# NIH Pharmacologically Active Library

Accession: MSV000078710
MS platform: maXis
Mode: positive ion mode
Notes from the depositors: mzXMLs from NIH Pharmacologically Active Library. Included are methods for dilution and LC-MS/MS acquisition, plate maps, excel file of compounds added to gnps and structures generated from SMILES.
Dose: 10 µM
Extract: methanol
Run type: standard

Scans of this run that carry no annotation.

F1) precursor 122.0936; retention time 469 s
49.471	450
84.204	559
101.512	270
106.063	370
107.075	999
107.151	90
122.094	250

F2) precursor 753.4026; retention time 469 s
94.067	768
95.071	325
229.920	217
425.205	236
596.089	226
685.435	999
686.437	778
687.457	217
691.910	315
710.388	394

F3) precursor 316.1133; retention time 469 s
107.049	999
117.069	359
126.007	401
129.088	371
143.015	431
156.013	485
260.062	885
262.057	425
272.064	490
275.077	359

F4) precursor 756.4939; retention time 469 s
94.064	941
95.064	806
171.211	290
184.892	335
259.142	380
307.080	303
427.251	322
685.427	838
686.450	999
754.254	554

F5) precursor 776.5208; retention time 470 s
114.089	451
439.203	539
495.266	977
496.269	386
551.326	999
552.322	425
607.386	609
607.392	968
608.393	697
663.453	688

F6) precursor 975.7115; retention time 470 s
292.963	455
314.178	727
315.253	411
316.186	470
316.262	999
317.262	742
496.295	419
607.395	441
620.411	470
663.454	433

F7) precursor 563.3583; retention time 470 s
105.066	361
151.074	346
179.076	353
240.089	369
276.114	361
328.226	369
384.017	353
391.205	515
561.336	607
561.390	999

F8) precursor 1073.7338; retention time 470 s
151.152	113
411.254	138
411.307	999
412.311	282
413.296	225
414.287	110
415.299	124
685.434	177
686.432	315
1037.485	122

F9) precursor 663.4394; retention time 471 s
327.078	316
383.139	536
384.144	106
439.203	732
440.206	206
495.265	999
496.268	300
551.327	521
552.330	236
607.390	149

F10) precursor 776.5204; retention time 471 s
114.093	227
439.202	343
495.263	999
496.267	170
551.320	509
552.334	377
553.332	201
607.380	235
608.395	173
691.795	181

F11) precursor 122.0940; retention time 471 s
88.031	389
92.057	309
103.052	309
106.066	279
107.072	999
108.072	301

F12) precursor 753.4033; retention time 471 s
94.066	211
333.076	143
685.430	999
686.432	751
687.434	166
693.349	186
709.374	324
710.384	388
711.379	711
712.384	348

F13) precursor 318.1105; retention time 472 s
134.061	100
230.154	107
244.168	100
245.176	141
260.197	130
286.218	289
291.195	98
300.229	656
301.237	520
316.261	999

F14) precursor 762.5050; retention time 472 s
439.201	880
459.295	324
495.267	999
496.259	437
551.326	324
552.318	420
607.394	556
664.325	409
685.411	460
693.414	363

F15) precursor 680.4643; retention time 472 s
383.139	336
439.203	774
440.207	283
495.264	999
496.267	461
551.328	689
552.329	350
607.388	576
608.396	298
664.454	158

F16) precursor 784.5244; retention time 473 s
107.074	62
122.096	999
123.095	180
124.087	170
439.202	62
495.265	142
496.264	53
551.324	80
552.335	50
607.389	72

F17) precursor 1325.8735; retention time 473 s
439.202	173
495.265	912
496.267	376
551.326	989
552.329	363
607.389	829
608.392	394
663.452	999
664.455	542
665.456	107

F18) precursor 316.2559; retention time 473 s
80.096	331
197.084	352
205.017	417
244.174	323
255.117	338
270.111	431
286.219	726
298.178	331
300.232	999
301.236	905

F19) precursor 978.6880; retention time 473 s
313.160	53
316.263	999
317.265	207
318.304	51
495.244	62
685.431	70
686.437	70
713.535	52
975.731	134
976.731	207

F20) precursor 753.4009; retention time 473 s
94.066	604
495.282	248
591.362	243
685.436	999
686.435	690
695.343	277
709.378	452
710.388	515
711.380	507
712.384	303

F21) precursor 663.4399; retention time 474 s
327.078	215
383.140	436
384.143	115
439.202	542
440.206	206
495.265	999
496.267	276
551.327	556
552.331	205
607.388	125

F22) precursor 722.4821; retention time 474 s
383.139	42
439.201	74
495.265	103
496.267	39
551.324	61
552.329	21
607.390	47
608.391	21
685.434	999
686.437	201

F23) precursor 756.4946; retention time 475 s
94.065	999
456.186	152
495.264	256
648.422	155
685.432	503
686.430	566
687.449	261
692.920	180
712.391	237
724.377	204

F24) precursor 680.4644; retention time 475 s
327.078	123
383.140	232
439.202	565
440.205	214
495.264	999
496.266	287
551.327	799
552.331	315
607.388	479
608.390	220

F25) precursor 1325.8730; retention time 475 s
439.202	113
495.263	702
496.267	252
551.328	925
552.331	244
607.389	798
608.391	272
663.451	999
664.454	440
665.455	77

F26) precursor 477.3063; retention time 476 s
62.978	452
85.968	571
123.061	412
137.099	396
153.056	999
171.063	357
209.040	396
275.106	341
287.142	484
365.211	428

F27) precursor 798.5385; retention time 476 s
121.085	103
133.069	116
134.095	89
136.112	999
137.109	370
495.269	97
551.340	91
664.460	84
685.423	138
795.530	115

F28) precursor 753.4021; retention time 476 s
94.064	549
387.207	169
685.434	999
686.443	503
691.425	229
695.341	313
709.374	722
710.387	546
711.380	816
721.400	192

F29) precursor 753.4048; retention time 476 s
94.065	721
495.264	215
647.408	282
685.434	999
686.440	494
687.441	239
693.340	225
709.383	259
710.376	342
712.381	237

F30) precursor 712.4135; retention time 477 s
333.403	598
439.208	696
440.199	764
535.298	754
552.180	842
552.340	598
592.236	646
609.411	685
647.418	999
648.421	803

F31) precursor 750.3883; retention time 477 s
647.429	233
685.438	999
686.441	266
687.432	181
691.415	233
693.349	209
709.374	886
710.378	327
711.369	485
712.393	220

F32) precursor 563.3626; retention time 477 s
137.097	539
252.050	382
293.127	392
303.158	392
363.157	411
484.374	392
515.382	431
523.402	470
561.376	382
561.417	999

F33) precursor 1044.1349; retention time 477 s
591.346	158
647.415	205
648.422	248
691.413	930
691.913	703
692.408	999
692.913	486
693.405	216
693.916	223
720.380	180

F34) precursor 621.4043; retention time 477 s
267.035	767
325.133	999
378.735	732
379.216	714
388.328	892
440.242	767
449.284	696
536.239	785
551.355	856
618.733	928

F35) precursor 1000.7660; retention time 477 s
256.260	346
338.338	999
339.341	301
341.263	351
495.266	449
551.332	687
552.325	428
607.398	470
663.453	539
664.445	418

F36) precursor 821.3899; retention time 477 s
158.096	999
159.104	202
160.109	310
161.106	363
162.125	221
164.143	247
439.190	187
685.430	755
686.442	505
687.443	308

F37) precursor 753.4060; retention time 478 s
94.065	345
551.341	113
647.433	105
685.435	999
686.439	352
709.378	240
710.386	243
711.379	223
712.381	228
750.498	117

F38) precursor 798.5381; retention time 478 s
97.897	111
107.073	111
121.085	111
134.097	150
136.112	999
138.098	116
138.113	142
495.260	273
795.549	145
796.552	137

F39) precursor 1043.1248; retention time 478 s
647.417	186
648.424	308
662.447	144
663.308	142
691.417	777
691.914	741
692.416	999
692.912	529
693.408	250
694.412	170

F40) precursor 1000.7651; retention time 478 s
338.340	999
341.268	352
342.279	316
495.264	897
496.262	445
551.332	662
607.392	602
608.385	593
663.453	584
664.459	421

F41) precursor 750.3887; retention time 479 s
551.326	246
647.419	306
685.435	999
686.438	451
691.406	437
693.348	373
709.392	969
710.393	532
711.382	760
712.376	259

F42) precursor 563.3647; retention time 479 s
135.081	444
151.145	466
240.969	466
378.309	477
398.080	466
452.504	588
462.269	444
526.379	555
537.959	433
561.386	999

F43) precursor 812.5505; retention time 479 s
67.996	169
147.095	191
148.092	480
149.114	186
150.129	999
151.124	208
439.206	203
495.258	300
685.424	169
809.558	169

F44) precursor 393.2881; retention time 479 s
95.994	37
107.981	44
121.029	113
122.028	40
149.023	999
150.028	131
151.030	39
265.022	34
269.023	42
391.204	37

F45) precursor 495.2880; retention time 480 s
130.065	713
150.131	803
244.218	838
281.004	856
290.785	927
316.796	785
318.019	999
336.799	749
339.309	838
493.319	749

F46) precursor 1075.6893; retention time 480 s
301.140	42
411.305	37
413.264	370
414.267	109
415.274	23
415.299	35
685.434	999
686.437	610
687.436	113
688.443	27

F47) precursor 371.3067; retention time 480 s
51.962	172
101.058	681
107.087	225
111.042	477
112.048	203
129.054	999
177.163	234
339.195	181
352.229	172
368.419	195

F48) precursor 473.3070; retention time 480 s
131.088	153
156.188	136
173.033	136
249.067	999
250.068	251
305.131	797
306.126	195
310.991	125
361.191	950
362.193	214

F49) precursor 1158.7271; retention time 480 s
418.252	32
473.314	53
495.299	999
496.304	262
497.310	82
499.393	42
499.470	35
685.431	854
686.437	430
687.439	111

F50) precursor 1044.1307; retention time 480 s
607.383	187
647.421	440
648.412	274
691.412	999
691.913	664
692.413	793
692.912	308
693.415	281
704.342	228
721.382	224

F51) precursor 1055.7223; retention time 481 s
149.023	118
393.296	591
394.299	131
685.435	999
686.438	455
687.441	137

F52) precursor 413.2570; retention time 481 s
105.064	435
135.125	445
147.122	406
171.005	435
189.024	465
226.975	435
245.192	504
286.253	445
301.135	999
316.187	425

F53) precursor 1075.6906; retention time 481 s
301.140	42
302.144	22
413.265	371
414.268	121
685.434	999
686.437	451
687.438	135

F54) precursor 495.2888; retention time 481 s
109.084	160
133.074	140
149.853	157
189.012	150
270.229	147
299.144	134
318.780	220
325.254	164
493.297	194
495.296	999

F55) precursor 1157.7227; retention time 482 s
226.945	408
474.818	348
493.338	421
494.453	348
495.306	795
495.359	598
496.302	999
685.433	986
686.434	585
899.116	361

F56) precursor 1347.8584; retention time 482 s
685.435	999
686.437	421
687.440	113

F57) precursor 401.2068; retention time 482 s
191.141	837
220.000	724
236.026	724
262.050	999
271.100	687
279.079	662
313.175	662
346.170	687
352.676	687
353.676	724

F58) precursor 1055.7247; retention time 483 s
149.022	300
390.301	165
391.192	138
391.292	131
392.267	156
393.296	626
397.291	202
685.430	999
686.434	711
687.440	144

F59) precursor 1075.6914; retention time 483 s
411.308	159
411.339	498
413.263	710
414.272	194
414.315	163
415.261	182
415.296	178
663.446	140
685.432	999
686.436	355

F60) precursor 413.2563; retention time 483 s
68.019	561
133.083	999
189.157	596
191.183	859
212.995	719
246.191	789
303.224	859
371.177	684
376.213	614
411.352	578

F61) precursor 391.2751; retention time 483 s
149.023	999
152.069	249
157.092	184
183.107	249
184.108	175
196.108	179
204.997	200
268.077	171
269.023	179
277.134	200

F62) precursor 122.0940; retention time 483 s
103.953	282
106.065	467
107.074	999
120.083	478
122.094	489

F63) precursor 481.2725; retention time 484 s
137.128	999
178.204	628
268.250	612
269.222	612
349.195	821
365.204	676
373.231	821
386.850	709
419.690	661
477.029	692

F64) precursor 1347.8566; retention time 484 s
685.433	999
686.437	462
687.441	112
691.416	28

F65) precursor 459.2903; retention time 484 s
95.048	93
141.008	73
147.115	185
159.022	76
235.052	958
236.056	128
291.113	999
292.118	138
347.175	559
348.176	78

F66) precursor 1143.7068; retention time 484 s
481.282	227
482.285	73
685.435	999
686.436	411
687.437	140
688.452	21

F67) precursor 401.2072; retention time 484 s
71.083	424
147.120	581
191.143	999
228.044	376
249.075	404
262.051	452
323.051	370
345.173	349
354.182	363
363.088	363

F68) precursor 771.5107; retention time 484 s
108.081	999
109.077	229
383.141	90
439.201	116
495.262	248
551.329	105
608.405	98
685.428	84
686.434	101
769.493	87

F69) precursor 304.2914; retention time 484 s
91.057	318
92.061	469
168.087	362
204.167	362
212.235	999
213.242	752
243.158	345
246.116	345
287.220	389
302.258	433

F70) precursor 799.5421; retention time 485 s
133.071	99
134.096	92
136.112	999
137.110	267
235.049	107
347.176	104
403.233	92
466.319	95
495.260	91
685.433	105

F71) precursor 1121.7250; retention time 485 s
439.205	159
495.264	999
496.264	225
551.328	667
552.329	282
607.389	544
608.393	367
609.397	107
663.450	819
664.454	295

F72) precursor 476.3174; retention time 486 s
147.114	137
235.052	948
236.054	249
291.113	924
292.118	510
347.176	999
348.182	194
403.241	267
404.240	133
474.343	151

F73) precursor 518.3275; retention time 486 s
235.052	466
236.055	73
291.112	444
292.116	158
347.177	535
348.177	120
349.182	58
403.242	98
404.239	103
481.280	999

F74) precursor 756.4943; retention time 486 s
94.064	547
95.064	109
647.412	163
662.449	107
685.433	999
686.436	372
687.437	159
692.404	113
693.415	100
712.368	132

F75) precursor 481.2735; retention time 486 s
198.138	65
212.769	62
216.103	60
221.864	60
266.300	57
269.150	54
317.133	63
358.792	62
373.181	122
481.280	999

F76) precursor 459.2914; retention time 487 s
147.115	188
159.016	100
165.030	78
208.985	78
235.051	999
236.055	186
291.114	751
292.116	303
347.177	465
348.178	188

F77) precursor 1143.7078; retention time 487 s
481.278	182
482.284	90
484.291	21
609.399	25
665.463	23
685.434	999
686.433	329
687.434	120
688.449	40

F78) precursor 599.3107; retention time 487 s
68.990	829
184.105	999
263.098	677
305.157	762
344.683	643
445.536	626
535.758	847
596.482	762
597.440	745
597.526	897

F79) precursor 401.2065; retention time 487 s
157.099	537
191.142	961
230.058	603
262.047	999
271.107	631
282.096	584
297.127	565
345.663	509
346.659	613
353.183	707

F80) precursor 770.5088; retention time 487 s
108.081	999
109.076	121
439.200	89
444.292	90
495.266	250
551.321	99
607.391	108
685.433	307
686.431	171
740.519	87

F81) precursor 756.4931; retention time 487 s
94.066	999
551.328	193
551.485	156
647.403	153
648.446	168
685.430	777
686.437	826
687.418	235
691.412	166
692.935	228

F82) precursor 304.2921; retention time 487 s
52.018	276
109.090	289
111.074	358
160.112	262
179.087	303
202.128	317
212.235	999
213.238	710
230.155	289
302.209	289

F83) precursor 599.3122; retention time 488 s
117.101	999
186.984	656
191.105	671
247.216	671
250.100	611
278.836	701
329.236	686
389.249	626
561.354	701
582.583	716

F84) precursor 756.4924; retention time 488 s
94.065	677
421.098	130
439.208	120
647.415	126
685.433	999
686.435	350
687.433	304
688.453	147
692.911	155
732.152	124

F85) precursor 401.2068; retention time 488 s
115.057	467
215.045	733
262.045	687
278.083	999
280.093	550
291.072	614
298.126	568
354.680	532
366.322	477
384.321	467

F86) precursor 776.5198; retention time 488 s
108.079	408
109.074	277
327.084	270
439.201	615
495.267	999
496.264	425
551.321	691
607.385	418
608.391	501
663.461	442

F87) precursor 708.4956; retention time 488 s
383.129	412
439.199	405
440.201	280
495.257	382
496.262	379
551.328	325
552.327	363
607.390	999
664.459	280
706.453	428

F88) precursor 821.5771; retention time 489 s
158.095	773
161.107	587
162.124	282
464.934	145
495.257	172
607.395	128
685.433	999
686.435	559
687.446	339
688.432	245

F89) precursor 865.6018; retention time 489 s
158.094	427
200.144	999
202.156	630
203.123	687
204.137	666
205.169	442
206.153	528
206.186	608
686.443	637
734.475	420

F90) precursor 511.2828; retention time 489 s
54.044	898
99.042	914
186.079	863
193.133	999
196.112	745
307.327	931
353.260	745
381.940	796
508.325	762
508.455	762

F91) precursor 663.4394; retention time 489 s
327.079	263
383.140	474
384.142	144
439.202	597
440.205	261
495.265	999
496.268	340
551.327	566
552.327	166
607.388	162

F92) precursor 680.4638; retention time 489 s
383.140	305
439.203	760
440.206	240
495.264	999
496.267	367
551.326	774
552.329	250
607.388	437
608.393	163
663.445	170

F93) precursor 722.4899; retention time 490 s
383.140	52
439.202	65
440.206	25
495.265	141
496.268	60
551.327	95
607.385	80
608.398	28
685.434	999
686.436	223

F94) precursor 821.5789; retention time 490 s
157.088	218
158.096	979
161.107	736
162.126	246
411.999	166
685.437	999
686.437	326
688.444	203
734.477	169
821.589	836

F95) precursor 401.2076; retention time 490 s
132.017	590
147.117	988
191.139	999
249.047	738
253.157	670
263.040	693
278.081	749
279.079	659
342.168	590
358.032	670

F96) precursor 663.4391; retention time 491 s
327.077	234
383.140	632
384.146	107
439.202	662
440.207	253
495.265	999
496.269	360
551.328	427
552.332	130
607.391	143

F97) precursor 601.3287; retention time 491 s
105.072	698
163.126	862
235.049	999
295.209	698
411.402	766
427.972	670
487.423	739
490.261	725
563.838	670
599.327	698

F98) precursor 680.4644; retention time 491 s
383.139	398
384.143	135
439.203	539
440.207	194
495.263	999
496.270	474
551.328	704
552.330	340
607.390	524
608.391	257

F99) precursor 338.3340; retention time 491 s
95.089	622
97.101	513
100.077	561
107.086	944
109.103	622
111.083	664
111.118	999
121.099	869
135.119	828
191.180	568

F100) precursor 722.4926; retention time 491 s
383.141	47
439.205	76
495.265	116
496.273	39
551.327	65
552.331	29
607.389	54
685.435	999
686.436	169
